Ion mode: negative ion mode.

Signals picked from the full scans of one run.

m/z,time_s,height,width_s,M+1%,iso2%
142.891,1114,1.8e1,18,-,-
756.494,1114,1.7e1,7,-,-
420.682,1114,1.7e1,12,-,-
591.557,1115,2.6e1,7,-,-
430.652,1115,1.8e1,8,-,-
452.669,1116,3.5e1,11,-,-
536.708,1116,1.9e1,12,-,-
289.782,1116,1.7e1,9,-,-
583.574,1117,2.4e1,6,-,-
595.553,1117,2.3e1,10,-,-
219.818,1117,2.0e1,9,-,-
140.895,1117,1.7e1,12,-,-
524.584,1117,1.5e1,7,-,-
448.668,1118,3.2e1,10,-,-
508.606,1118,2.4e1,7,-,-
216.819,1118,2.4e1,10,-,-
357.697,1118,2.4e1,10,-,-
599.541,1118,1.7e1,10,-,-
192.879,1118,1.5e1,16,-,-
509.604,1119,2.5e1,10,-,-
393.814,1119,2.2e1,11,-,-
400.698,1119,2.1e1,13,-,-
451.666,1120,3.5e1,10,-,-
534.691,1120,2.1e1,9,-,-
450.756,1120,2.1e1,9,-,-
488.646,1120,1.8e1,6,-,-
202.895,1120,1.5e1,10,-,-
352.842,1120,1.3e1,7,-,-
146.933,1120,1.3e1,18,-,-
240.854,1121,2.8e1,5,-,-
531.680,1121,2.4e1,9,-,-
799.413,1121,9.7e0,11,-,-
298.774,1122,3.3e1,7,-,-
443.682,1122,2.2e1,7,-,-
456.648,1122,1.7e1,6,-,-
519.594,1123,2.6e1,8,-,-
593.556,1123,2.3e1,10,-,-
298.786,1124,3.2e1,8,-,-
527.698,1124,1.7e1,7,-,-
399.698,1124,1.6e1,16,-,-
306.864,1124,1.4e1,7,-,-
501.597,1124,1.4e1,6,-,-
217.821,1125,1.4e1,8,-,-
416.671,1126,1.9e1,9,-,-
596.545,1126,1.7e1,9,-,-
368.718,1127,2.8e1,8,-,-
551.618,1127,1.5e1,6,-,-
220.818,1129,2.3e1,12,-,-
435.664,1129,1.8e1,19,-,-
456.669,1129,1.6e1,9,-,-
260.812,1129,1.0e1,4,-,-
246.931,1131,3.8e1,9,-,-
390.809,1131,3.3e1,8,-,-
448.665,1131,2.7e1,11,-,-
296.785,1131,2.4e1,9,-,-
357.712,1131,2.3e1,8,-,-
146.928,1131,2.1e1,17,-,-
298.779,1132,3.3e1,7,-,-
246.846,1132,2.7e1,20,-,-
273.783,1132,1.7e1,16,-,-
418.775,1132,1.3e1,7,-,-
731.545,1132,1.1e1,6,-,-
218.818,1133,2.2e1,29,-,-
270.785,1133,2.2e1,4,-,-
535.700,1133,1.6e1,9,-,-
452.645,1134,2.2e1,9,-,-
163.883,1134,1.6e1,11,-,-
665.494,1134,1.6e1,7,-,-
294.794,1134,1.5e1,11,-,-
361.708,1135,3.8e1,9,-,-
451.657,1135,2.8e1,28,-,-
507.603,1135,2.4e1,11,-,-
449.748,1135,1.5e1,8,-,-
142.891,1136,1.5e1,16,-,-
238.861,1136,1.4e1,6,-,-
365.705,1137,3.7e1,13,-,-
591.558,1137,2.4e1,9,-,-
597.556,1137,2.0e1,10,-,-
222.819,1137,1.9e1,12,-,-
272.784,1138,2.3e1,16,-,-
379.696,1138,1.9e1,9,-,-
297.792,1138,1.8e1,7,-,-
443.662,1139,2.3e1,6,-,-
294.786,1139,1.4e1,8,-,-
513.613,1139,1.4e1,10,-,-
583.566,1140,2.4e1,9,-,-
519.592,1140,1.6e1,7,-,-
143.896,1141,2.3e1,8,-,-
429.783,1141,2.0e1,11,-,-
396.822,1141,1.8e1,9,-,-
559.626,1141,1.3e1,10,-,-
187.879,1142,1.5e1,20,-,-
377.703,1142,1.5e1,8,-,-
406.699,1142,1.4e1,7,-,-
189.883,1142,1.4e1,6,-,-
719.550,1142,1.2e1,7,-,-
434.655,1143,1.9e1,7,-,-
192.877,1144,1.7e1,8,-,-
299.779,1145,3.1e1,20,-,-
447.665,1145,3.0e1,12,-,-
217.820,1145,1.5e1,11,-,-
146.890,1146,3.7e1,5,-,-
364.708,1146,3.2e1,9,-,-
140.896,1146,1.9e1,33,-,-
636.541,1146,1.8e1,6,-,-
102.939,1147,2.3e1,8,-,-
598.555,1147,1.3e1,9,-,-
358.710,1148,2.6e1,19,-,-
439.676,1148,2.2e1,15,-,-
442.666,1148,1.9e1,9,-,-
146.929,1148,1.8e1,12,-,-
635.579,1148,1.5e1,8,-,-
187.884,1148,1.2e1,10,-,-
597.571,1149,2.3e1,8,-,-
190.878,1149,2.0e1,6,-,-
184.882,1149,1.7e1,12,-,-
276.785,1149,1.7e1,10,-,-
447.647,1149,1.3e1,12,-,-
436.655,1150,2.4e1,7,-,-
309.776,1150,2.3e1,19,-,-
393.818,1150,2.2e1,12,-,-
219.821,1150,2.1e1,12,-,-
244.846,1151,2.0e1,10,-,-
450.670,1152,2.5e1,10,-,-
270.857,1152,1.9e1,12,-,-
417.669,1152,1.2e1,16,-,-
202.889,1153,1.9e1,16,-,-
214.822,1153,1.6e1,13,-,-
410.687,1153,1.4e1,8,-,-
611.595,1153,1.2e1,12,-,-
298.780,1154,3.7e1,8,-,-
507.591,1154,2.2e1,7,-,-
246.851,1155,1.9e1,9,-,-
454.659,1157,2.2e1,9,-,-
393.812,1157,2.0e1,5,-,-
272.786,1157,1.9e1,14,-,-
218.821,1158,2.0e1,12,-,-
481.677,1158,1.9e1,12,-,-
288.768,1158,1.2e1,10,-,-
674.592,1159,1.5e1,8,-,-
442.675,1160,2.1e1,7,-,-
315.766,1160,9.1e0,9,-,-
359.703,1161,2.5e1,8,-,-
142.890,1161,1.6e1,11,-,-
623.603,1161,1.2e1,7,-,-
714.506,1162,1.3e1,11,-,-
144.892,1163,2.5e1,8,-,-
187.879,1163,1.4e1,10,-,-
488.666,1164,1.2e1,7,-,-
